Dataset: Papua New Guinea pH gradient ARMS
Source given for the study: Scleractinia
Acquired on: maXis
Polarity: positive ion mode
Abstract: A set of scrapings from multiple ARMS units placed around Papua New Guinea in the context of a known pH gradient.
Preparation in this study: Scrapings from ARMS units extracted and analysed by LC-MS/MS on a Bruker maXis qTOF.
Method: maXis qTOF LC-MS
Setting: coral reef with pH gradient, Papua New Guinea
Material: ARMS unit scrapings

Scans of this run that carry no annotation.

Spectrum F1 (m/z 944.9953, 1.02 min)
945.008=1.000, 788.073=0.430, 743.074=0.388, 128.009=0.372, 437.129=0.314, 693.871=0.256, 95.065=0.240, 883.365=0.240, 943.230=0.223, 867.778=0.182

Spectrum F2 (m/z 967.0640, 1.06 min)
922.011=1.000, 923.013=0.299, 107.969=0.174, 924.022=0.154, 737.264=0.139, 784.245=0.133, 135.001=0.128, 926.012=0.110, 874.856=0.099, 789.342=0.081

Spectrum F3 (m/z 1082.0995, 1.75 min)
144.080=1.000, 161.106=0.695, 159.019=0.147, 156.074=0.144, 79.000=0.142, 915.667=0.134, 162.108=0.131, 163.107=0.129, 117.070=0.121, 145.080=0.115

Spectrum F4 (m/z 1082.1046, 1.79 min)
144.080=1.000, 161.106=0.834, 162.110=0.356, 143.071=0.107, 157.083=0.107, 158.037=0.096, 117.059=0.093, 159.090=0.093, 944.005=0.093, 145.080=0.089

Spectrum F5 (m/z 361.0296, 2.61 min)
228.988=1.000, 226.992=0.440, 181.992=0.230, 184.957=0.175, 132.067=0.170, 119.048=0.154, 208.977=0.154, 148.079=0.152, 162.083=0.152, 211.132=0.149

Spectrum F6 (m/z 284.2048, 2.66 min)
209.126=1.000, 180.103=0.290, 178.085=0.261, 195.113=0.246, 165.076=0.244, 253.115=0.242, 194.109=0.213, 120.079=0.208, 223.144=0.203, 224.150=0.198

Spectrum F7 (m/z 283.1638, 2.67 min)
209.127=1.000, 194.103=0.422, 224.150=0.390, 223.143=0.333, 223.104=0.270, 253.116=0.250, 134.061=0.207, 210.136=0.202, 164.065=0.193, 128.993=0.183

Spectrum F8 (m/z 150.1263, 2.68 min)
135.104=1.000, 134.096=0.499, 150.126=0.264, 120.082=0.223, 134.939=0.168, 136.107=0.166, 106.071=0.138, 107.072=0.138, 108.079=0.133, 121.087=0.133

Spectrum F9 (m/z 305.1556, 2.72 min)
305.158=1.000, 174.085=0.239, 130.999=0.203, 255.991=0.199, 129.104=0.193, 152.058=0.190, 288.154=0.181, 247.976=0.178, 121.991=0.175, 294.099=0.175

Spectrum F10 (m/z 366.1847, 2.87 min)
321.123=1.000, 277.094=0.421, 322.125=0.296, 347.164=0.230, 364.142=0.224, 148.989=0.179, 255.116=0.179, 175.039=0.173, 208.092=0.171, 217.034=0.168

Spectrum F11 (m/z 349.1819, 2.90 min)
349.184=1.000, 166.057=0.200, 243.074=0.190, 252.895=0.182, 195.112=0.177, 269.160=0.165, 301.093=0.165, 319.047=0.160, 112.092=0.154, 170.049=0.154

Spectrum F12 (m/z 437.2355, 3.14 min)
437.233=1.000, 185.106=0.109, 279.164=0.084, 303.137=0.084, 167.090=0.081, 184.068=0.080, 194.127=0.080, 225.133=0.080, 244.080=0.080, 180.074=0.078

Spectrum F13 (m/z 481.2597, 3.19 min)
481.263=1.000, 414.734=0.073, 188.919=0.071, 319.137=0.066, 377.117=0.066, 166.060=0.065, 248.189=0.063, 395.674=0.063, 171.117=0.060, 240.126=0.058

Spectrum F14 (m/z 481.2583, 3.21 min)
481.262=1.000, 127.086=0.144, 229.160=0.144, 298.151=0.144, 404.964=0.141, 289.060=0.135, 330.047=0.124, 396.348=0.116, 129.072=0.112, 171.106=0.112

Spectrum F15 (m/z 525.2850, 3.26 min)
525.288=1.000, 406.145=0.206, 136.074=0.172, 209.115=0.172, 187.142=0.162, 343.117=0.162, 190.089=0.160, 396.867=0.160, 120.081=0.157, 302.102=0.157

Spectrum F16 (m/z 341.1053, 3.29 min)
124.087=1.000, 232.040=0.327, 137.085=0.309, 122.073=0.272, 237.074=0.266, 195.093=0.242, 184.119=0.226, 248.023=0.211, 228.033=0.199, 110.070=0.196

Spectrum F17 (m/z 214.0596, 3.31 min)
143.060=1.000, 116.051=0.231, 141.031=0.182, 117.070=0.158, 144.060=0.158, 116.977=0.153, 148.024=0.148, 117.049=0.141, 142.051=0.141, 144.043=0.139

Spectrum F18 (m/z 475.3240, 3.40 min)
475.324=1.000, 357.152=0.229, 336.144=0.206, 231.112=0.200, 300.171=0.200, 373.651=0.200, 389.959=0.194, 367.902=0.191, 213.152=0.188, 324.123=0.186

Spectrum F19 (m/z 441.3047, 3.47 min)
185.165=1.000, 116.072=0.672, 213.155=0.621, 242.086=0.216, 186.167=0.187, 229.153=0.183, 329.386=0.141, 332.119=0.137, 229.180=0.126, 264.110=0.126

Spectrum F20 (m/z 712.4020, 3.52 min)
213.121=1.000, 712.407=0.521, 501.306=0.324, 500.290=0.306, 214.127=0.255, 252.064=0.249, 317.149=0.200, 447.177=0.194, 199.074=0.179, 352.158=0.179

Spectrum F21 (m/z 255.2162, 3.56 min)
125.096=1.000, 114.102=0.897, 196.170=0.679, 154.122=0.454, 97.102=0.347, 197.174=0.309, 115.107=0.295, 98.059=0.260, 195.187=0.237, 200.126=0.232

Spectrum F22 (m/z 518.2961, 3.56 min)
129.102=1.000, 518.296=0.488, 197.128=0.293, 277.155=0.250, 129.065=0.204, 386.472=0.199, 294.178=0.194, 500.296=0.141, 335.204=0.139, 245.114=0.136

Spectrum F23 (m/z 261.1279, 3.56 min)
143.062=1.000, 157.073=0.280, 149.012=0.243, 144.061=0.220, 144.043=0.204, 160.075=0.167, 190.086=0.165, 225.069=0.159, 109.024=0.135, 140.000=0.135

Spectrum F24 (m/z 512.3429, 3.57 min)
284.196=1.000, 171.112=0.762, 143.120=0.300, 229.152=0.277, 199.180=0.248, 285.199=0.213, 211.141=0.174, 255.226=0.151, 324.047=0.131, 229.113=0.129

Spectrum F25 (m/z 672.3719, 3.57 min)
672.374=1.000, 500.284=0.397, 129.102=0.220, 557.298=0.181, 354.222=0.146, 383.174=0.113, 167.090=0.107, 472.300=0.107, 320.157=0.101, 326.170=0.101

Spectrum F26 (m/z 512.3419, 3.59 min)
143.118=1.000, 171.114=0.800, 284.195=0.588, 229.155=0.274, 239.171=0.254, 341.119=0.194, 327.158=0.191, 308.172=0.186, 144.072=0.183, 169.134=0.183

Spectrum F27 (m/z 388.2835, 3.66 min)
388.284=1.000, 326.283=0.198, 112.112=0.164, 178.159=0.126, 370.264=0.097, 165.152=0.083, 225.979=0.081, 109.068=0.077, 157.093=0.077, 180.173=0.077

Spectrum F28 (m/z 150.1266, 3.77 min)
135.105=1.000, 134.096=0.626, 120.082=0.195, 136.107=0.146, 150.125=0.114, 102.044=0.089, 119.070=0.083, 93.071=0.077, 148.113=0.074, 92.062=0.070

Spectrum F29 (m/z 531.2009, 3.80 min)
531.197=1.000, 449.172=0.368, 448.161=0.316, 275.892=0.233, 133.098=0.221, 512.280=0.215, 182.992=0.212, 160.993=0.196, 200.016=0.196, 201.163=0.196

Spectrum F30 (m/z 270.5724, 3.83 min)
230.187=1.000, 94.067=0.885, 132.042=0.615, 134.078=0.606, 145.104=0.606, 176.094=0.586, 207.932=0.586, 137.114=0.577, 189.045=0.567, 237.086=0.567
